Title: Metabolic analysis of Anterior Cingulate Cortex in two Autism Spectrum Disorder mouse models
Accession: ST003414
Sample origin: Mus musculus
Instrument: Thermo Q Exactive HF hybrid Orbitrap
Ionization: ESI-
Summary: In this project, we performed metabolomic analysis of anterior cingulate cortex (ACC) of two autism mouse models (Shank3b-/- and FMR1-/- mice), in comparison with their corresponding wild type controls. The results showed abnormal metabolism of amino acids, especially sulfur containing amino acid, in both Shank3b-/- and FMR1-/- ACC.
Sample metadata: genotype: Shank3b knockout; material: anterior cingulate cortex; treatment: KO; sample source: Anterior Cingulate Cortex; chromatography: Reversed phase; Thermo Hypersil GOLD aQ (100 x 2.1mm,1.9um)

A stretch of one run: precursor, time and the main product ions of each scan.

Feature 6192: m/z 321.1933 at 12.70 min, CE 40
M/Z | 74.9911 | 76.9703 | 93.0018 | 94.9811 | 134.9948 | 136.9738 | 142.9254 | 149.0101 | 150.9896 | 152.9687 | 221.7587 | 287.1514 | 302.2960 | 303.1825 | 303.2224 | 304.1837 | 305.1609 | 321.1930
Height | 0.05 | 0.48 | 0.02 | 0.09 | 0.03 | 0.03 | 0.02 | 0.02 | 0.08 | 0.03 | 0.02 | 0.06 | 0.04 | 0.43 | 0.02 | 0.02 | 0.07 | 1.00

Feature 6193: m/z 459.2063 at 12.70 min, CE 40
M/Z | 67.9738 | 80.9687 | 89.0866 | 160.1881 | 236.0302 | 236.1072 | 255.0869 | 277.2845 | 354.9328
Height | 0.92 | 0.95 | 1.00 | 0.80 | 0.83 | 0.83 | 0.80 | 0.79 | 0.81

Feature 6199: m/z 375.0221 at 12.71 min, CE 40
M/Z | 67.0593 | 79.9576 | 135.0450 | 235.9549 | 259.7402 | 302.3040 | 375.0199
Height | 0.47 | 0.79 | 0.41 | 0.61 | 0.49 | 0.77 | 1.00

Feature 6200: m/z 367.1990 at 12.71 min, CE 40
M/Z | 103.9952 | 139.9801 | 142.9253 | 168.2175 | 358.3484
Height | 0.51 | 0.54 | 1.00 | 0.59 | 0.62

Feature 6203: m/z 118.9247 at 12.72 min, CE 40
M/Z | 99.9261 | 101.9243 | 101.9304 | 118.9247
Height | 0.02 | 0.04 | 0.01 | 1.00

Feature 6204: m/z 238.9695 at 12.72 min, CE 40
M/Z | 59.0140 | 116.9290 | 194.9073 | 223.0286
Height | 1.00 | 0.25 | 0.08 | 0.16

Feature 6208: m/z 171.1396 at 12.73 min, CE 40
M/Z | 171.0204 | 171.1064 | 171.1395 | 171.1752
Height | 0.02 | 0.02 | 1.00 | 0.02

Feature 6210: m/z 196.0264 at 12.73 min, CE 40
M/Z | 107.0543 | 118.9682 | 129.9055 | 132.0135 | 133.0100 | 164.1836 | 170.1349 | 176.0204
Height | 0.26 | 0.29 | 0.34 | 1.00 | 0.66 | 0.30 | 0.30 | 0.72

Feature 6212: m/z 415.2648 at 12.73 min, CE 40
M/Z | 77.9740 | 81.8689 | 109.0915 | 116.9286 | 120.0131 | 165.0917 | 214.0413 | 219.0736 | 302.2915
Height | 0.15 | 0.12 | 0.12 | 0.14 | 1.00 | 0.15 | 0.15 | 0.11 | 0.26

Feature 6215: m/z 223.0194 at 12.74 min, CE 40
M/Z | 75.0493 | 89.0026 | 101.1367 | 104.1166 | 125.9743 | 179.0118 | 179.1451 | 223.0206
Height | 0.13 | 0.14 | 0.14 | 0.14 | 0.12 | 0.14 | 0.22 | 1.00

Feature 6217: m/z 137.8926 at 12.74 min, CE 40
M/Z | 53.9455 | 60.6996 | 137.8923
Height | 0.10 | 0.11 | 1.00

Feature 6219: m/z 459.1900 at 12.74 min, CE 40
M/Z | 66.9438 | 154.8039 | 154.9483 | 204.8685 | 302.3021
Height | 0.71 | 0.69 | 0.94 | 0.85 | 1.00

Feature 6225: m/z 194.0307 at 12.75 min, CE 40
M/Z | 59.0141 | 66.5994 | 74.4928 | 78.8592 | 80.6642 | 130.0176 | 131.0152 | 170.5949
Height | 0.95 | 0.56 | 0.56 | 0.54 | 0.56 | 0.72 | 1.00 | 0.52

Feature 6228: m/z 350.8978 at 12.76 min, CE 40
M/Z | 219.0281 | 270.9318 | 298.1696 | 302.2948 | 306.9076 | 309.9081 | 336.1509
Height | 0.03 | 0.08 | 0.02 | 0.03 | 1.00 | 0.03 | 0.03

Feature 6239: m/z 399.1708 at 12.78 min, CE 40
M/Z | 154.9479 | 172.9584 | 199.8511 | 235.1194 | 381.1602 | 399.1721
Height | 1.00 | 0.06 | 0.02 | 0.02 | 0.04 | 0.08

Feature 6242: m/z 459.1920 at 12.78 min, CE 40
M/Z | 69.9361 | 154.9481 | 155.8053 | 173.9638 | 191.9749 | 423.2873
Height | 0.54 | 1.00 | 0.44 | 0.50 | 0.46 | 0.50

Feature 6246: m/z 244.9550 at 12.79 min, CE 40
M/Z | 141.9288 | 142.9253 | 143.9258 | 244.9552
Height | 0.02 | 1.00 | 0.08 | 0.49

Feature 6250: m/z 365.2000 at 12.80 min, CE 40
M/Z | 56.0144 | 113.0091 | 142.9257 | 292.8743
Height | 0.92 | 0.96 | 1.00 | 0.96

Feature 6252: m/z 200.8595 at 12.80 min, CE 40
M/Z | 59.0141 | 99.9262 | 100.9264 | 200.8598
Height | 0.03 | 1.00 | 0.04 | 0.63

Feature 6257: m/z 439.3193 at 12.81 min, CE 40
M/Z | 58.9210 | 59.0140 | 102.9840 | 115.8395 | 302.2860 | 340.7005 | 379.2986 | 426.8328
Height | 0.27 | 1.00 | 0.31 | 0.30 | 0.66 | 0.28 | 0.53 | 0.31

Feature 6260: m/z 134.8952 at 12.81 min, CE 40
M/Z | 66.8955 | 99.9262 | 117.9192 | 134.8951
Height | 0.01 | 0.05 | 0.01 | 1.00

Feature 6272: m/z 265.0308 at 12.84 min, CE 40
M/Z | 51.9279 | 89.0396 | 121.1272 | 131.0144 | 133.0096 | 142.9256 | 172.9661 | 221.0240 | 242.2507 | 265.0329
Height | 0.05 | 0.05 | 0.05 | 0.26 | 1.00 | 0.07 | 0.05 | 0.24 | 0.05 | 0.25

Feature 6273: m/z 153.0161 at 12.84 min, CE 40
M/Z | 57.8113 | 59.2272 | 88.1521 | 90.3490 | 101.1437 | 133.0096 | 139.0021 | 153.0174
Height | 0.05 | 0.05 | 0.05 | 0.05 | 0.05 | 1.00 | 0.06 | 0.18

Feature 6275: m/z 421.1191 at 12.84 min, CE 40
M/Z | 87.9393 | 208.8797 | 237.8708 | 251.9203 | 270.9596 | 274.7835 | 302.3048 | 421.1177
Height | 0.18 | 0.22 | 0.27 | 0.26 | 0.26 | 0.19 | 0.42 | 1.00

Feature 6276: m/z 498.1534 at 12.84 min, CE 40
M/Z | 228.2527 | 298.3011 | 438.1309 | 456.1439
Height | 0.63 | 0.55 | 0.59 | 1.00

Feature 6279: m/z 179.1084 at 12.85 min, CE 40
M/Z | 178.9107 | 179.0142 | 179.0599 | 179.1082
Height | 0.01 | 0.01 | 0.01 | 1.00

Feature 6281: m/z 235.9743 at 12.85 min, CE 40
M/Z | 59.0140 | 60.0174 | 191.9845 | 208.9512 | 235.9741
Height | 1.00 | 0.02 | 0.09 | 0.03 | 0.06

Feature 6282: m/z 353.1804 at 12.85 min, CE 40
M/Z | 114.0068 | 120.9412 | 183.0126 | 302.2942 | 308.9039 | 347.2910 | 353.1797
Height | 0.04 | 0.05 | 0.46 | 0.09 | 0.14 | 0.04 | 1.00

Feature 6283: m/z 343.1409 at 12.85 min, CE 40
M/Z | 141.9288 | 142.9254 | 142.9365 | 174.9522 | 177.9039 | 236.1355 | 302.2904 | 320.3094 | 336.8186 | 343.1415
Height | 0.46 | 1.00 | 0.13 | 0.19 | 0.28 | 0.14 | 0.36 | 0.15 | 0.14 | 0.78

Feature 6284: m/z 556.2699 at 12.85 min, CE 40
M/Z | 51.4389 | 66.2823 | 85.4916 | 86.0781 | 123.6157 | 209.4980 | 222.2298 | 243.4705 | 302.2797
Height | 0.68 | 0.62 | 0.61 | 0.58 | 0.60 | 0.71 | 0.61 | 0.64 | 1.00

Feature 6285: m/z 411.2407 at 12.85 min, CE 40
M/Z | 55.7191 | 59.0142 | 66.8183 | 118.5750 | 142.3107
Height | 0.40 | 1.00 | 0.39 | 0.36 | 0.42

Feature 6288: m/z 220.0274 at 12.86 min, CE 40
M/Z | 71.0614 | 86.0105 | 87.0065 | 88.0059 | 89.0025 | 91.0040 | 117.9291 | 118.9250 | 143.9254 | 172.9608 | 202.0156 | 202.8518 | 202.9722 | 220.0274
Height | 0.02 | 0.02 | 0.03 | 0.03 | 0.07 | 0.02 | 0.03 | 0.02 | 0.04 | 0.02 | 0.02 | 0.04 | 0.02 | 1.00

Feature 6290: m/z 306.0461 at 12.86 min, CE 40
M/Z | 130.0175 | 131.0144 | 170.0987 | 174.0246 | 175.0208 | 244.0293 | 250.0888 | 262.0387 | 268.2183 | 288.0360 | 306.0452
Height | 0.27 | 0.30 | 0.07 | 0.96 | 0.77 | 0.12 | 0.09 | 0.11 | 0.08 | 1.00 | 0.19

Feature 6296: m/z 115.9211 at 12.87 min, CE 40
M/Z | 99.9261 | 100.9264 | 115.9211
Height | 0.40 | 0.01 | 1.00

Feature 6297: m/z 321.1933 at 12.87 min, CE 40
M/Z | 74.9910 | 76.9704 | 93.0015 | 94.9811 | 134.9944 | 136.9733 | 142.9258 | 149.0104 | 150.9893 | 152.9688 | 161.0100 | 175.0204 | 287.1512 | 302.2887 | 303.1822 | 304.1836 | 305.1603 | 321.1930
Height | 0.04 | 0.45 | 0.02 | 0.08 | 0.05 | 0.02 | 0.01 | 0.02 | 0.10 | 0.04 | 0.02 | 0.02 | 0.06 | 0.01 | 0.43 | 0.02 | 0.08 | 1.00

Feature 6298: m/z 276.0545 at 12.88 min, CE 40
M/Z | 130.0173 | 131.0141 | 142.9256 | 143.9256 | 144.0336 | 145.0296 | 194.1337 | 232.0480 | 233.0444 | 243.8495 | 261.8606 | 276.0551
Height | 0.92 | 1.00 | 0.29 | 0.18 | 0.38 | 0.43 | 0.09 | 0.31 | 0.11 | 0.14 | 0.11 | 0.46

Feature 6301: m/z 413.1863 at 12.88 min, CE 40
M/Z | 116.9286 | 149.1283 | 154.9480 | 166.9792 | 168.9636 | 327.3407 | 413.1818
Height | 0.12 | 0.13 | 0.17 | 0.09 | 1.00 | 0.09 | 0.12

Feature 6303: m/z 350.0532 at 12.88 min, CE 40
M/Z | 60.0994 | 63.3612 | 66.1113 | 66.4171 | 75.2945 | 77.2504 | 78.3257 | 124.3612 | 218.0321 | 306.9078 | 332.0376
Height | 0.61 | 0.64 | 0.54 | 0.58 | 0.64 | 0.60 | 0.62 | 0.57 | 1.00 | 0.96 | 0.82

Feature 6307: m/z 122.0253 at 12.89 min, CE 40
M/Z | 63.0242 | 66.0350 | 90.9858 | 94.0303 | 122.0251
Height | 0.19 | 0.44 | 0.18 | 1.00 | 0.85

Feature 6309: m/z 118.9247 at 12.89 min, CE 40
M/Z | 99.9260 | 101.9245 | 118.9247
Height | 0.02 | 0.04 | 1.00

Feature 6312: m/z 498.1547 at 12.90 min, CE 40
M/Z | 64.6531 | 79.5781 | 84.1752 | 101.1339 | 109.1695 | 175.6604 | 199.6911 | 438.1325 | 456.1406
Height | 0.45 | 0.43 | 0.35 | 0.38 | 0.39 | 0.42 | 0.41 | 0.70 | 1.00

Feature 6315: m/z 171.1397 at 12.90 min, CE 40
M/Z | 127.1132 | 171.1395
Height | 0.08 | 1.00

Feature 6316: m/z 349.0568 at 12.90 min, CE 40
M/Z | 73.0777 | 132.1103 | 217.0341 | 218.0323 | 302.2924 | 304.9116
Height | 0.40 | 0.42 | 0.50 | 0.56 | 0.88 | 1.00

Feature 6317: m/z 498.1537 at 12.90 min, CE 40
M/Z | 135.1075 | 438.1343 | 456.1451 | 473.8635 | 494.0449
Height | 0.38 | 0.77 | 1.00 | 0.52 | 0.58

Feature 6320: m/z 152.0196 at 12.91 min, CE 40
M/Z | 132.0132 | 133.0097 | 149.1382 | 152.0195
Height | 1.00 | 0.39 | 0.07 | 0.20

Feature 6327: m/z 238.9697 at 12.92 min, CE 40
M/Z | 59.0141 | 116.9292 | 194.9071 | 223.0279 | 238.9675
Height | 1.00 | 0.12 | 0.09 | 0.11 | 0.11

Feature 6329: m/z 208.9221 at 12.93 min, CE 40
M/Z | 50.8395 | 56.9467 | 93.0683 | 96.6777 | 114.7276 | 127.2313 | 178.9116 | 192.3484
Height | 0.10 | 0.10 | 0.10 | 0.09 | 0.10 | 0.09 | 1.00 | 0.13

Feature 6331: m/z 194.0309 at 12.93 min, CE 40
M/Z | 68.6294 | 80.7664 | 96.5696 | 130.0180 | 176.8965
Height | 0.44 | 0.44 | 0.39 | 1.00 | 0.63

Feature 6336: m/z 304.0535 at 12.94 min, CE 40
M/Z | 80.9703 | 130.0175 | 173.0277 | 174.0248 | 232.2901 | 286.0421 | 304.0491
Height | 0.45 | 0.56 | 1.00 | 0.88 | 0.34 | 0.94 | 0.71

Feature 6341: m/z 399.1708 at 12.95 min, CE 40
M/Z | 154.9480 | 172.9583 | 302.2934 | 363.1523 | 381.1600 | 399.1697
Height | 1.00 | 0.07 | 0.02 | 0.02 | 0.02 | 0.11

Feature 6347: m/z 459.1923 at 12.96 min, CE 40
M/Z | 66.0157 | 73.0725 | 154.9480 | 293.0157 | 302.3047 | 417.1358
Height | 0.49 | 0.41 | 1.00 | 0.50 | 0.52 | 0.54

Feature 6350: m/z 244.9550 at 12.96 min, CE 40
M/Z | 142.9254 | 143.9257 | 244.9557
Height | 1.00 | 0.07 | 0.47

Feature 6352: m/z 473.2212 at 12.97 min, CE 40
M/Z | 53.1966 | 59.0142 | 60.0832 | 67.4073 | 182.7270 | 202.6309
Height | 0.57 | 1.00 | 0.69 | 0.54 | 0.57 | 0.58

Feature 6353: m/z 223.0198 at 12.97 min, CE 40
M/Z | 61.0101 | 70.0367 | 89.0022 | 124.1128 | 125.8861 | 179.0130 | 192.1770 | 223.0197
Height | 0.11 | 0.12 | 0.24 | 0.12 | 0.12 | 0.17 | 0.12 | 1.00

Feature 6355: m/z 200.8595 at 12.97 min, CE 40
M/Z | 99.9262 | 100.9263 | 200.8598
Height | 1.00 | 0.04 | 0.68

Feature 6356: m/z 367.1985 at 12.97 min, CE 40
M/Z | 80.9660 | 100.0304 | 302.2832 | 350.7641
Height | 1.00 | 0.76 | 0.95 | 0.79

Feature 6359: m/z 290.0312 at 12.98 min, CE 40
M/Z | 87.2251 | 101.4140 | 111.8371 | 145.0300 | 157.1389 | 290.0334
Height | 0.21 | 0.20 | 0.19 | 0.33 | 0.23 | 1.00

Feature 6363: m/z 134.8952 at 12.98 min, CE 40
M/Z | 63.9226 | 99.9262 | 134.8951
Height | 0.01 | 0.06 | 1.00

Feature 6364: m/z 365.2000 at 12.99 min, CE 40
M/Z | 53.4683 | 60.3926 | 67.4623 | 82.0465 | 87.9687 | 120.9774 | 246.6678 | 349.4717
Height | 0.71 | 0.67 | 0.67 | 0.72 | 0.71 | 1.00 | 0.84 | 1.00

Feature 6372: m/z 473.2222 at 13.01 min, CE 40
M/Z | 59.0141 | 72.6446 | 73.4293 | 106.7716 | 117.5700 | 123.9925 | 175.6428 | 333.2423 | 350.5319
Height | 1.00 | 0.48 | 0.50 | 0.51 | 0.63 | 0.52 | 0.71 | 0.63 | 0.66

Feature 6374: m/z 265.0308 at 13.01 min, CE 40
M/Z | 72.9037 | 78.9591 | 131.0142 | 132.0137 | 133.0096 | 142.9256 | 221.0246 | 247.0229 | 265.0328
Height | 0.04 | 0.05 | 0.17 | 0.05 | 1.00 | 0.06 | 0.18 | 0.08 | 0.28

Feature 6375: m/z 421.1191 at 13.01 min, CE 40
M/Z | 175.9454 | 233.9109 | 251.9227 | 294.8545 | 302.2878 | 421.1206
Height | 0.19 | 0.18 | 0.22 | 0.20 | 0.41 | 1.00

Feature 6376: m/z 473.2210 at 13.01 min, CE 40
M/Z | 59.0139 | 93.0516 | 355.8177 | 429.1429 | 429.5195 | 447.7334
Height | 1.00 | 0.60 | 0.73 | 0.89 | 0.85 | 0.85

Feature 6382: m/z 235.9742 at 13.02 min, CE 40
M/Z | 59.0140 | 191.9848 | 208.9510 | 235.9744
Height | 1.00 | 0.07 | 0.03 | 0.04

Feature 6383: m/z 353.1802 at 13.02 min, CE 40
M/Z | 129.9123 | 138.0550 | 183.0126 | 234.0465 | 302.2785 | 341.3021 | 353.1799
Height | 0.06 | 0.07 | 0.44 | 0.07 | 0.09 | 0.06 | 1.00

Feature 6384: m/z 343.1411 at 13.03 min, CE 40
M/Z | 59.9906 | 99.9261 | 141.9290 | 142.9256 | 176.1904 | 176.8965 | 177.9040 | 331.1529 | 343.1411
Height | 0.14 | 0.46 | 0.46 | 1.00 | 0.13 | 0.21 | 0.42 | 0.18 | 0.93

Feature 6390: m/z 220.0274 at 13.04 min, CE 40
M/Z | 55.0068 | 84.0641 | 86.0105 | 88.0059 | 89.0025 | 117.9289 | 118.9251 | 119.9245 | 137.9017 | 143.9256 | 175.9521 | 202.0169 | 202.8490 | 220.0273
Height | 0.02 | 0.02 | 0.02 | 0.04 | 0.06 | 0.03 | 0.02 | 0.02 | 0.02 | 0.06 | 0.02 | 0.02 | 0.03 | 1.00

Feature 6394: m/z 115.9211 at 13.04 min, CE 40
M/Z | 99.9261 | 100.9263 | 115.9210
Height | 0.41 | 0.01 | 1.00

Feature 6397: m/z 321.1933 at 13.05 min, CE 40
M/Z | 74.9910 | 76.9704 | 93.0014 | 94.9809 | 134.9939 | 136.9736 | 142.9249 | 149.0097 | 150.9895 | 152.9690 | 161.0103 | 175.0210 | 287.1517 | 303.1825 | 303.2236 | 304.1841 | 305.1615 | 321.1930
Height | 0.03 | 0.41 | 0.02 | 0.08 | 0.03 | 0.02 | 0.01 | 0.03 | 0.08 | 0.03 | 0.02 | 0.01 | 0.07 | 0.43 | 0.01 | 0.02 | 0.07 | 1.00

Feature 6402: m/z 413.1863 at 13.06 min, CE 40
M/Z | 125.9999 | 135.9052 | 154.9476 | 168.9636 | 178.8596 | 186.9740 | 413.1861
Height | 0.08 | 0.06 | 0.29 | 1.00 | 0.07 | 0.12 | 0.19

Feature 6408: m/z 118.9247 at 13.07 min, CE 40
M/Z | 99.9262 | 101.9245 | 101.9307 | 118.9247
Height | 0.02 | 0.04 | 0.01 | 1.00

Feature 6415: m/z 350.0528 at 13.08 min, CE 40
M/Z | 52.9082 | 78.9405 | 200.2499 | 218.0318 | 219.0285
Height | 0.55 | 0.64 | 0.68 | 1.00 | 0.78

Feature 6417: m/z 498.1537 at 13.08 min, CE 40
M/Z | 74.9795 | 85.8863 | 100.0296 | 246.9588 | 255.0278 | 387.8837 | 438.1358 | 456.1430
Height | 0.30 | 0.34 | 0.35 | 0.34 | 0.37 | 0.36 | 0.45 | 1.00

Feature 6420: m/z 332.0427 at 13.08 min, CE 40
M/Z | 142.9255 | 170.1597 | 251.3075 | 288.0353 | 314.0312 | 332.0429
Height | 1.00 | 0.24 | 0.21 | 0.47 | 0.35 | 0.49
